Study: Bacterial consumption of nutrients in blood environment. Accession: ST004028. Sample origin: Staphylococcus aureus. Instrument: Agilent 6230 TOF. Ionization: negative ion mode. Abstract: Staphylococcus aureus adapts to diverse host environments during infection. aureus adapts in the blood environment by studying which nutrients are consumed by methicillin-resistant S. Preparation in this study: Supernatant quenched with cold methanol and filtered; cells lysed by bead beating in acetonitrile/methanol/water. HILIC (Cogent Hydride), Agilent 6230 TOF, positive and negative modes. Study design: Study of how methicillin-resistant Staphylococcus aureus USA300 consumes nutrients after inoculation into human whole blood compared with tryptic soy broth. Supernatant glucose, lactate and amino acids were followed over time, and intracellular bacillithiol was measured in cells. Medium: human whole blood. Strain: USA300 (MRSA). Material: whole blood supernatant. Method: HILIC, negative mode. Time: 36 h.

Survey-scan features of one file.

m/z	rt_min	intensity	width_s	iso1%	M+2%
145.975	6.19	6.3e3	35	-	-
1021.658	6.21	1.1e4	7	-	-
651.871	6.21	9.2e3	38	-	-
111.877	6.21	7.1e3	7	-	-
57.976	6.23	9.8e3	53	-	-
821.839	6.23	9.6e3	91	-	-
1161.782	6.23	8.5e3	42	-	-
814.473	6.24	1.8e4	58	-	-
711.872	6.24	7.8e3	38	-	-
238.930	6.24	6.2e3	51	-	-
643.414	6.26	8.3e3	109	-	-
306.918	6.26	8.1e3	69	-	-
1175.782	6.28	6.4e3	47	71	-
815.477	6.29	6.7e3	60	-	-
902.831	6.31	1.3e4	42	34	-
813.469	6.33	3.2e4	57	-	-
1038.803	6.33	1.3e4	41	32	-
1174.780	6.33	1.1e4	40	-	-
1106.792	6.33	1.1e4	46	44	-
1067.783	6.33	6.9e3	18	54	-
766.856	6.34	1.7e4	44	24	-
646.855	6.34	1.3e4	119	-	-
1072.794	6.34	1.1e4	25	37	-
1140.781	6.34	9.4e3	32	46	-
630.882	6.36	1.7e4	47	-	-
970.818	6.36	1.3e4	43	40	-
800.844	6.36	1.2e4	21	33	-
1004.806	6.36	1.1e4	21	-	-
936.818	6.36	9.6e3	23	-	-
1135.774	6.36	8.5e3	16	50	-
170.944	6.36	7.3e3	58	-	-
1182.765	6.38	7.6e3	18	62	-
1190.756	6.38	7.5e3	39	-	-
1013.800	6.38	6.2e3	30	-	-
698.869	6.39	1.9e4	45	-	-
834.844	6.39	1.6e4	44	-	-
732.854	6.39	1.3e4	19	36	-
1148.771	6.39	1.1e4	21	48	-
105.959	6.39	6.5e3	66	-	-
562.896	6.39	6.4e3	46	-	-
876.820	6.41	2.3e4	22	33	17
714.843	6.41	1.4e4	119	-	-
664.868	6.41	1.3e4	21	-	-
1080.782	6.41	1.2e4	21	39	-
868.832	6.41	1.1e4	20	-	-
1114.774	6.41	8.5e3	21	-	-
978.798	6.41	8.2e3	16	-	-
1046.788	6.41	7.5e3	16	-	-
1101.781	6.41	6.7e3	39	67	-
761.838	6.41	6.6e3	17	-	-
1012.796	6.43	1.5e4	19	-	-
940.632	6.43	1.3e4	55	44	-
774.837	6.43	1.0e4	15	-	-
842.826	6.43	9.9e3	11	-	-
1122.765	6.43	8.8e3	33	-	-
809.838	6.43	6.8e3	27	75	-
910.810	6.44	9.3e3	18	44	-
1054.778	6.44	9.1e3	30	59	-
944.807	6.46	1.9e4	17	-	-
1021.636	6.46	1.0e4	23	-	-
986.790	6.46	9.5e3	36	46	-
606.872	6.46	7.4e3	38	-	-
537.891	6.46	7.3e3	37	-	-
1088.766	6.46	6.6e3	22	-	-
1156.755	6.46	6.3e3	26	-	-
808.833	6.48	3.1e4	25	-	-
782.830	6.48	1.2e4	69	42	-
918.804	6.48	9.3e3	54	50	-
605.877	6.48	8.9e3	35	-	-
596.878	6.48	7.6e3	21	-	-
850.817	6.49	1.2e4	52	-	-
1021.658	6.49	1.1e4	8	-	-
1164.741	6.49	8.3e3	24	-	-
1138.735	6.49	6.4e3	26	-	-
1096.754	6.51	1.1e4	23	46	-
1020.778	6.51	7.6e3	14	-	-
952.790	6.51	7.5e3	25	53	-
960.780	6.53	1.4e4	27	-	-
706.848	6.53	1.0e4	20	-	-
673.862	6.53	9.6e3	28	-	-
926.782	6.53	7.6e3	19	59	-
884.802	6.53	7.5e3	26	53	-
825.810	6.53	7.0e3	32	-	-
1070.750	6.54	7.4e3	20	-	-
638.862	6.56	8.9e3	16	-	-
680.840	6.56	8.8e3	25	39	-
594.844	6.56	7.8e3	51	-	-
892.793	6.58	1.7e4	32	37	-
1028.767	6.58	1.3e4	21	-	-
748.826	6.58	1.1e4	24	32	-
662.828	6.58	1.0e4	48	-	-
136.983	6.58	7.0e3	10	-	-
538.884	6.58	6.7e3	43	-	-
816.815	6.59	9.5e3	18	-	-
1180.725	6.59	8.9e3	22	-	-
934.776	6.59	7.6e3	33	-	-
1002.761	6.59	7.2e3	26	59	-
1130.745	6.59	6.7e3	13	-	-
1023.761	6.59	6.4e3	18	-	-
757.822	6.61	7.8e3	41	-	-
826.809	6.61	7.5e3	25	-	-
1062.754	6.61	6.9e3	26	-	-
994.769	6.61	6.7e3	12	-	-
470.897	6.61	6.6e3	56	-	-
866.790	6.63	1.0e4	38	38	-
1112.726	6.63	8.7e3	32	55	-
1104.738	6.63	6.2e3	24	-	-
824.806	6.64	2.4e4	38	-	-
858.793	6.64	8.9e3	22	51	-
621.850	6.64	7.0e3	51	-	-
756.818	6.68	3.3e4	41	-	-
1044.740	6.68	1.1e4	33	44	-
730.815	6.68	1.1e4	49	47	-
798.801	6.68	1.0e4	43	41	-
976.754	6.69	1.4e4	37	42	31
722.822	6.69	9.2e3	12	-	-
900.771	6.69	6.9e3	36	65	-
1086.722	6.69	6.7e3	27	67	-
136.986	6.69	6.7e3	9	-	-
526.858	6.69	6.3e3	43	-	-
994.741	6.69	6.2e3	34	-	-
1120.713	6.71	8.1e3	45	-	-
1038.002	6.73	7.9e3	51	-	-
362.940	6.73	6.4e3	137	-	-
1010.735	6.73	6.2e3	37	-	-
908.767	6.74	1.7e4	41	36	30
832.790	6.74	7.5e3	21	-	-
638.839	6.74	7.3e3	5	-	-
940.706	6.74	6.9e3	8	-	-
764.801	6.76	8.9e3	34	50	-
882.762	6.76	8.0e3	47	-	-
942.749	6.76	7.0e3	22	77	-
1018.736	6.76	6.5e3	39	-	-
926.760	6.76	6.3e3	18	-	-
696.813	6.78	8.6e3	36	-	-
706.820	6.78	7.1e3	9	-	-
758.821	6.78	6.8e3	37	-	-
722.812	6.81	8.6e3	15	-	-
1128.701	6.81	7.4e3	37	-	-
841.783	6.81	6.9e3	44	-	-
1196.687	6.81	6.8e3	36	-	-
950.750	6.81	6.8e3	44	55	-
1052.725	6.81	6.5e3	28	-	-
842.783	6.83	6.8e3	32	-	-
814.775	6.84	8.8e3	43	-	-
622.845	6.86	8.2e3	41	-	-
790.788	6.86	8.0e3	11	-	-
832.778	6.88	7.0e3	24	-	-
916.745	6.88	6.7e3	34	61	-
610.819	6.88	6.2e3	52	-	-
154.974	6.89	1.2e4	141	-	-
840.780	6.91	2.3e4	43	-	-
706.808	6.91	8.6e3	30	-	-
806.776	6.91	8.1e3	25	-	-
772.793	6.93	2.6e4	44	-	-
992.728	6.93	1.2e4	38	-	-
1060.715	6.93	9.2e3	41	-	-
774.795	6.93	8.5e3	29	-	-
136.985	6.93	7.7e3	38	-	-
858.771	6.93	7.1e3	18	-	-
670.809	6.93	6.4e3	16	-	-
637.824	6.93	6.2e3	44	-	-
848.760	6.94	6.6e3	34	67	-
1021.657	6.98	1.1e4	12	-	-
746.789	6.98	9.6e3	48	-	-
898.735	6.98	6.4e3	26	-	-
738.792	7.01	8.0e3	32	-	-
773.797	7.01	7.3e3	42	-	-
924.741	7.04	1.4e4	42	-	-
678.802	7.04	8.2e3	54	-	-
942.719	7.04	7.6e3	23	-	-
926.743	7.04	6.2e3	18	-	-
856.754	7.08	2.0e4	42	32	-
780.771	7.08	7.2e3	32	61	-
568.361	7.08	7.2e3	18	-	-
1076.690	7.09	8.8e3	40	55	-
722.796	7.09	8.7e3	12	-	-
830.750	7.09	7.0e3	46	-	-
1144.676	7.09	6.9e3	35	69	-
704.805	7.11	2.9e4	46	26	-
334.921	7.11	7.4e3	49	-	-
1092.664	7.13	7.1e3	36	-	-
1160.650	7.13	6.2e3	37	-	-
1008.701	7.14	9.4e3	38	53	48
1026.702	7.16	6.6e3	19	-	-
1021.632	7.18	1.0e4	7	-	-
789.770	7.19	7.3e3	48	-	-
712.784	7.19	6.9e3	37	63	-
940.702	7.21	1.4e4	38	39	-
790.772	7.21	8.9e3	31	35	-
874.732	7.21	8.5e3	133	-	-
654.812	7.21	7.9e3	26	-	-
418.882	7.23	8.0e3	202	-	-
822.732	7.24	7.3e3	5	-	-
608.317	7.26	9.4e3	14	38	-
692.279	7.26	6.4e3	13	-	-
339.230	7.28	1.5e4	53	32	-
540.329	7.29	2.1e4	15	38	-
301.000	7.38	2.3e4	144	-	-
231.945	7.38	6.7e3	16	-	-
316.012	7.39	9.9e3	14	-	-
1022.622	7.39	8.4e3	8	-	-
516.817	7.44	2.8e4	72	-	-
600.779	7.44	2.1e4	66	-	-
380.843	7.44	1.2e4	56	-	-
214.918	7.44	6.6e3	64	-	-
744.730	7.46	6.2e3	57	-	-
854.694	7.48	8.4e3	13	-	-
837.694	7.48	6.2e3	61	-	-
920.653	7.49	1.3e4	52	-	-
518.816	7.49	1.1e4	75	-	-
686.755	7.49	8.4e3	65	-	-
852.667	7.49	8.1e3	50	-	-
493.016	7.49	6.8e3	21	-	-
753.732	7.49	6.6e3	61	-	-
296.881	7.51	2.0e4	55	-	-
768.703	7.51	1.2e4	53	-	-
836.689	7.54	1.7e4	55	-	-
302.999	7.54	1.1e4	141	-	-
1023.630	7.54	7.2e3	61	-	-
1074.614	7.54	6.2e3	22	-	-
130.957	7.56	2.2e4	91	-	-
684.740	7.56	1.6e4	58	26	-
616.753	7.56	9.9e3	50	-	-
602.779	7.56	9.4e3	64	-	-
922.668	7.56	8.4e3	54	-	-
450.829	7.56	7.9e3	55	-	-
990.654	7.56	7.9e3	71	-	-
534.791	7.56	6.4e3	59	-	-
1142.607	7.56	6.3e3	80	-	-
905.681	7.56	6.2e3	66	-	-
212.920	7.58	3.3e4	71	-	-
791.488	7.58	1.5e4	15	48	-
532.791	7.58	1.5e4	57	-	-
1042.657	7.58	6.6e3	88	-	-
282.906	7.59	9.3e3	96	-	-
990.642	7.59	7.0e3	10	-	-
448.830	7.61	2.3e4	61	-	-
906.683	7.61	1.0e4	54	-	-
770.719	7.61	7.7e3	26	-	-
1072.604	7.61	6.8e3	41	-	-
584.804	7.63	3.0e4	96	-	-
754.736	7.63	1.1e4	66	-	-
586.804	7.63	1.1e4	95	-	-
366.867	7.63	9.7e3	77	-	-
1058.641	7.63	7.1e3	84	-	-
988.639	7.64	1.0e4	59	-	-
668.766	7.66	2.7e4	80	-	-
700.717	7.66	6.8e3	51	-	-
972.663	7.68	1.3e4	73	-	-
670.769	7.68	1.2e4	65	-	-
350.894	7.68	9.5e3	128	-	-
1074.622	7.68	6.2e3	31	-	-
1056.627	7.69	8.9e3	66	63	-
1192.597	7.71	6.8e3	79	-	-
500.843	7.73	3.3e4	132	-	-
752.728	7.73	2.1e4	69	-	-
1040.650	7.73	9.5e3	77	-	-
805.744	7.73	7.6e3	97	-	-
812.713	7.73	6.2e3	44	-	-
111.866	7.74	6.7e3	12	-	-
464.804	7.74	6.6e3	48	-	-
736.753	7.76	2.8e4	89	-	-
770.731	7.76	8.1e3	53	-	-
1124.614	7.76	8.1e3	71	-	-
1038.006	7.76	7.2e3	53	-	-
838.702	7.78	1.0e4	58	-	-
820.714	7.79	2.2e4	76	34	54
904.676	7.79	1.7e4	59	-	-
880.701	7.79	6.3e3	101	-	-
1006.636	7.84	6.6e3	48	-	-
806.746	7.86	1.1e4	118	-	-
890.708	7.86	1.0e4	102	-	-
794.714	7.86	6.2e3	80	-	-
956.689	7.88	1.3e4	109	-	-
669.772	7.93	6.2e3	85	-	-
653.798	7.98	6.5e3	145	-	-
1176.620	7.99	6.3e3	106	-	-
738.755	8.01	1.3e4	74	25	-
434.855	8.01	1.0e4	84	-	-
778.737	8.01	7.9e3	99	-	-
889.703	8.01	7.1e3	73	-	-
1066.658	8.01	6.6e3	61	-	-
888.701	8.08	1.9e4	87	-	-
974.672	8.08	8.7e3	77	-	-
1108.638	8.13	8.4e3	110	-	-
737.757	8.13	8.0e3	80	-	-
862.700	8.18	6.2e3	93	-	-
939.638	8.21	1.8e4	38	-	-
1021.620	8.21	1.0e4	22	-	-
922.682	8.21	6.6e3	19	-	-
1017.658	8.23	2.8e4	20	63	25
654.793	8.24	1.1e4	87	-	-
652.792	8.26	2.9e4	122	-	-
756.802	8.28	6.4e3	13	-	-
728.756	8.28	6.3e3	37	-	-
568.831	8.29	3.2e4	188	-	-
804.740	8.29	2.4e4	109	-	-
872.727	8.29	1.9e4	128	-	-
1024.676	8.29	1.1e4	144	-	-
722.781	8.29	1.0e4	110	-	-
502.843	8.29	1.0e4	118	-	-
942.701	8.29	8.4e3	40	-	-
838.719	8.29	6.8e3	33	-	-
948.691	8.29	6.4e3	27	-	-
958.697	8.31	7.7e3	115	-	-
266.932	8.33	7.6e3	11	-	-
670.784	8.34	8.8e3	31	-	-
1037.990	8.34	8.6e3	14	-	-
721.782	8.34	7.5e3	120	-	-
237.087	8.34	6.8e3	15	-	-
914.708	8.34	6.8e3	111	-	-
754.759	8.36	7.8e3	44	-	-
941.679	8.36	7.2e3	17	-	-
720.779	8.39	2.9e4	140	-	-
136.988	8.39	6.6e3	13	-	-
788.766	8.41	2.3e4	152	-	-
570.831	8.41	9.1e3	198	-	-
738.773	8.41	8.2e3	63	-	-
940.689	8.43	1.4e4	30	-	-
712.777	8.43	7.8e3	73	-	-
1160.646	8.43	6.2e3	64	-	-
958.707	8.46	7.1e3	6	-	-
796.739	8.46	6.9e3	109	-	-
296.884	8.46	6.7e3	9	-	-
864.720	8.48	7.0e3	36	-	-
940.701	8.49	1.5e4	31	-	-
1038.006	8.51	7.2e3	8	-	-
846.726	8.54	6.8e3	145	-	-
486.869	8.56	8.1e3	126	-	-
636.818	8.57	3.2e4	96	-	-
706.806	8.57	8.7e3	89	-	-
873.731	8.57	6.3e3	143	-	-
704.805	8.59	2.9e4	77	-	-
856.753	8.61	1.7e4	77	36	-
1092.658	8.61	8.3e3	101	-	-
790.768	8.64	9.4e3	121	-	-
638.819	8.66	9.5e3	120	-	-
136.984	8.66	9.1e3	12	-	-
1008.698	8.69	1.0e4	79	-	-
789.770	8.71	7.0e3	91	-	-
924.739	8.72	1.2e4	68	37	-
136.988	8.72	8.2e3	4	-	-
1076.684	8.74	7.2e3	69	-	-
670.796	8.74	6.8e3	36	-	-
738.780	8.74	6.5e3	11	-	-
864.724	8.74	6.3e3	39	-	-
898.734	8.76	7.3e3	70	-	-
637.824	8.76	6.8e3	85	-	-
780.760	8.76	6.8e3	110	-	-
145.973	8.76	6.8e3	21	-	-
334.923	8.77	7.6e3	85	-	-
1037.995	8.77	7.5e3	5	-	-
90.136	8.79	6.7e3	5	-	-
772.792	8.84	2.4e4	64	-	-
840.779	8.86	1.5e4	59	-	-
830.749	8.86	7.9e3	74	-	-
882.758	8.86	7.7e3	43	-	-
1060.707	8.86	6.5e3	37	-	-
756.818	8.87	1.6e4	47	-	-
778.745	8.87	7.4e3	38	-	-
552.856	8.89	3.4e4	74	-	-
858.754	8.89	7.4e3	101	-	-
730.813	8.91	9.3e3	48	-	-
542.830	8.91	7.7e3	69	-	-
976.744	8.92	7.6e3	51	-	-
705.809	8.92	6.9e3	72	-	-
672.856	8.94	1.4e4	38	-	-
908.764	8.94	1.0e4	58	-	-
774.792	8.94	8.5e3	78	-	-
992.724	8.94	8.4e3	62	-	-
740.840	8.94	7.6e3	34	-	-
468.895	8.96	3.3e4	54	15	-
620.844	8.96	3.1e4	58	-	-
452.922	8.96	1.4e4	41	-	-
1144.669	8.96	6.2e3	48	-	-
604.870	8.97	1.9e4	42	20	-
746.788	8.97	9.1e3	70	-	-
764.776	8.97	6.7e3	40	-	-
773.793	8.97	6.7e3	63	-	-
554.857	8.99	7.7e3	79	-	-
362.942	8.99	6.6e3	39	-	-
696.799	8.99	6.4e3	49	-	-
688.831	9.01	2.3e4	53	23	-
662.828	9.02	1.0e4	43	-	-
814.774	9.02	8.7e3	47	-	-
526.856	9.02	6.8e3	46	-	-
536.883	9.04	2.9e4	52	19	-
216.933	9.04	2.2e4	52	-	-
824.802	9.04	1.1e4	45	-	-
892.784	9.04	6.2e3	36	-	-
594.842	9.06	7.9e3	39	-	-
390.881	9.06	6.8e3	74	-	-
136.985	9.07	1.2e4	19	-	-
762.763	9.07	8.9e3	98	-	-
238.930	9.07	7.3e3	46	-	-
588.895	9.07	6.7e3	36	-	-
218.934	9.09	1.7e4	50	-	-
678.802	9.09	9.2e3	68	-	-
622.844	9.09	7.3e3	72	-	-
